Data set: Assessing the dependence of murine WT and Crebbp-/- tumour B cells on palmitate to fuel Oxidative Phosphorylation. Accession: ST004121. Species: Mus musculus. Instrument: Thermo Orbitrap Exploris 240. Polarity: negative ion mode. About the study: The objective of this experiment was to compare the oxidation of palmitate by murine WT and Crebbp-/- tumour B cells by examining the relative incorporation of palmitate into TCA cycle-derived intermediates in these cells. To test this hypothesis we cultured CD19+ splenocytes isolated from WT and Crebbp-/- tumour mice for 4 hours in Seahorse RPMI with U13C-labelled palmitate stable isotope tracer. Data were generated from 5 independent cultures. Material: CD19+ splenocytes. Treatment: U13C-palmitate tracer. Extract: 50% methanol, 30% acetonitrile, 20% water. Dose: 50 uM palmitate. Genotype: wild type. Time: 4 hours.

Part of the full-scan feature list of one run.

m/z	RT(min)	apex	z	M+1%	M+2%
828.735	9.43	1.1e5	-	-	-
292.934	9.43	7.1e4	-	-	-
669.797	9.43	6.5e4	-	-	-
816.763	9.43	5.9e4	-	-	-
719.768	9.43	4.5e4	-	-	-
634.788	9.43	4.0e4	-	-	-
730.759	9.45	1.6e5	-	-	-
602.991	9.45	4.7e4	-	-	-
336.885	9.45	4.5e4	-	-	-
168.991	9.45	4.2e4	-	-	-
750.733	9.46	8.1e4	-	-	-
312.977	9.46	5.2e4	-	-	-
174.947	9.48	3.3e5	-	-	-
699.965	9.48	1.4e5	-	-	-
436.828	9.48	8.6e4	-	-	-
681.770	9.48	7.3e4	-	-	-
628.792	9.48	7.1e4	-	-	-
842.737	9.48	5.8e4	-	-	-
207.015	9.49	7.3e5	1	8	-
197.895	9.49	4.8e5	-	-	-
178.884	9.49	3.7e5	-	-	-
632.782	9.49	3.1e5	-	-	-
194.901	9.49	2.5e5	-	-	-
304.992	9.49	1.2e5	-	-	-
726.769	9.49	5.8e4	-	-	-
211.010	9.49	3.6e4	-	-	-
504.011	9.51	4.5e5	-	-	-
165.058	9.51	1.1e5	-	-	-
510.847	9.51	7.6e4	-	-	-
292.914	9.51	6.6e4	-	-	-
723.910	9.51	6.4e4	-	-	-
426.914	9.51	4.2e4	-	-	-
729.776	9.51	4.1e4	-	-	-
598.786	9.51	4.0e4	-	-	-
691.757	9.51	4.0e4	-	-	-
96.976	9.51	3.7e4	-	-	-
74.025	9.52	1.7e5	-	-	-
428.856	9.52	1.1e5	-	-	-
779.747	9.52	7.0e4	-	-	-
402.968	9.52	4.7e4	-	-	-
620.809	9.52	4.1e4	-	-	-
601.988	9.54	4.4e5	-	-	-
96.960	9.54	3.6e5	-	-	-
432.856	9.54	3.0e5	-	-	-
96.972	9.54	1.5e5	-	-	-
579.803	9.54	6.7e4	-	-	-
737.760	9.54	3.9e4	-	-	-
728.796	9.55	9.9e4	-	-	-
744.760	9.55	6.8e4	-	-	-
414.886	9.55	6.8e4	-	-	-
296.895	9.55	5.4e4	-	-	-
152.986	9.55	4.0e4	-	-	-
630.818	9.57	1.8e5	-	-	-
423.161	9.57	6.6e4	-	-	-
782.984	9.57	4.1e4	-	-	-
534.805	9.58	3.2e5	-	-	-
428.847	9.58	1.9e5	-	-	-
458.853	9.58	1.0e5	-	-	-
335.879	9.58	8.1e4	-	-	-
492.823	9.58	4.2e4	-	-	-
312.860	9.58	4.1e4	-	-	-
761.001	9.58	3.9e4	-	-	-
688.771	9.58	3.7e4	-	-	-
526.823	9.60	2.1e5	-	-	-
721.947	9.60	1.1e5	-	-	-
572.790	9.60	9.9e4	-	-	-
330.879	9.60	8.0e4	-	-	-
412.870	9.60	7.6e4	-	-	-
666.758	9.60	7.1e4	-	-	-
96.973	9.60	7.0e4	-	-	-
378.886	9.60	5.9e4	-	-	-
282.020	9.60	5.4e4	-	-	-
680.788	9.60	4.7e4	-	-	-
225.999	9.60	4.0e4	-	-	-
185.112	9.60	3.8e4	-	-	-
236.984	9.62	1.0e5	-	-	-
663.025	9.62	6.6e4	-	-	-
316.910	9.62	3.8e4	-	-	-
819.924	9.63	8.2e4	-	-	-
406.034	9.65	2.8e5	-	-	-
330.870	9.65	1.6e5	-	-	-
481.050	9.65	7.2e4	-	-	-
646.782	9.65	6.5e4	-	-	-
314.893	9.65	5.2e4	-	-	-
530.815	9.65	5.2e4	-	-	-
652.800	9.65	4.8e4	-	-	-
307.007	9.65	3.6e4	-	-	-
178.884	9.66	5.7e5	-	-	-
194.906	9.66	4.2e5	-	-	-
274.872	9.66	3.9e5	-	-	-
194.900	9.66	3.6e5	-	-	-
296.820	9.66	3.2e5	-	-	-
354.838	9.66	3.1e5	-	-	-
532.841	9.66	2.3e5	-	-	-
198.893	9.66	2.0e5	-	-	-
454.838	9.66	1.7e5	-	-	-
294.872	9.66	7.5e4	-	-	-
179.884	9.66	5.5e4	-	-	-
568.780	9.66	4.5e4	-	-	-
745.892	9.66	4.3e4	-	-	-
